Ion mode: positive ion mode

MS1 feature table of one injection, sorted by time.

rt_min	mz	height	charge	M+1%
16.73	605.532	1.5e2	-	-
16.73	560.495	1.4e2	-	-
16.73	707.506	6.8e1	-	-
16.73	426.385	6.2e1	-	-
16.73	102.090	5.1e1	-	-
16.73	760.565	4.6e1	-	-
16.73	382.320	4.3e1	-	-
16.73	383.325	4.2e1	-	-
16.73	587.494	1.4e2	-	-
16.73	415.293	1.2e2	-	-
16.73	673.566	9.9e1	-	-
16.73	422.356	9.7e1	-	-
16.73	462.385	9.2e1	-	-
16.73	725.593	7.5e1	-	-
16.73	498.487	6.8e1	-	-
16.73	408.347	6.4e1	-	-
16.73	702.682	3.8e1	-	-
16.74	585.491	1.3e2	-	-
16.74	625.513	1.2e2	-	-
16.74	701.580	1.0e2	-	-
16.74	726.609	8.4e1	-	-
16.74	486.382	8.4e1	-	-
16.74	694.606	7.6e1	-	-
16.74	146.978	6.0e1	-	-
16.74	740.634	5.4e1	-	-
16.74	542.561	4.1e1	-	-
16.75	584.500	1.5e2	-	-
16.75	602.534	1.4e2	-	-
16.75	495.449	1.3e2	-	-
16.75	583.480	1.2e2	-	-
16.75	651.584	1.1e2	-	-
16.75	637.543	1.0e2	-	-
16.75	607.580	9.9e1	-	-
16.75	539.425	9.4e1	-	-
16.75	653.535	8.9e1	-	-
16.75	500.393	7.8e1	-	-
16.75	474.379	7.6e1	-	-
16.76	636.597	1.5e2	-	-
16.76	510.487	1.4e2	-	-
16.76	532.458	1.3e2	-	-
16.76	466.408	1.3e2	-	-
16.76	688.629	9.0e1	-	-
16.76	697.578	8.9e1	-	-
16.76	729.612	5.7e1	-	-
16.76	791.601	5.5e1	-	-
16.76	789.597	4.5e1	-	-
16.77	621.550	1.6e2	-	-
16.77	588.518	1.5e2	-	-
16.77	537.497	1.4e2	-	-
16.77	453.401	1.3e2	-	-
16.77	476.394	1.0e2	-	-
16.77	497.452	1.0e2	-	-
16.77	595.481	1.0e2	-	-
16.77	593.470	9.2e1	-	-
16.77	273.162	8.6e1	-	-
16.77	644.484	7.1e1	-	-
16.77	832.648	4.8e1	-	-
16.77	484.486	4.2e1	-	-
16.77	215.120	3.4e1	-	-
16.78	508.461	1.5e2	-	-
16.78	357.255	1.2e2	-	-
16.78	540.527	1.1e2	-	-
16.78	460.363	7.5e1	-	-
16.78	368.301	6.5e1	-	-
16.78	402.288	6.5e1	-	-
16.78	745.590	6.1e1	-	-
16.78	497.375	6.1e1	-	-
16.78	412.370	5.8e1	-	-
16.78	385.291	5.2e1	-	-
16.78	382.320	4.4e1	-	-
16.78	438.376	1.5e2	-	-
16.78	542.435	1.4e2	-	-
16.78	664.653	1.1e2	-	-
16.78	397.335	7.3e1	-	-
16.78	750.566	6.4e1	-	-
16.79	687.581	9.1e1	-	-
16.79	728.608	8.5e1	-	-
16.79	369.313	7.5e1	-	-
16.79	789.614	5.5e1	-	-
16.79	774.584	5.1e1	-	-
16.79	925.270	4.8e1	-	-
16.80	468.392	1.7e2	-	-
16.80	610.572	1.6e2	-	-
16.80	603.507	1.6e2	-	-
16.80	546.473	1.4e2	-	-
16.80	448.368	8.7e1	-	-
16.80	489.325	7.1e1	-	-
16.80	707.496	5.4e1	-	-
16.81	568.477	1.7e2	-	-
16.81	744.582	1.0e2	1	65
16.81	516.419	9.5e1	-	-
16.81	514.419	8.3e1	-	-
16.81	146.980	5.1e1	-	-
16.82	501.403	1.4e2	-	-
16.82	670.559	1.3e2	-	-
16.82	369.307	9.0e1	-	-
16.82	349.277	4.3e1	-	-
16.82	927.252	3.7e1	-	-
16.83	496.465	1.1e2	-	-
16.83	668.568	1.0e2	-	-
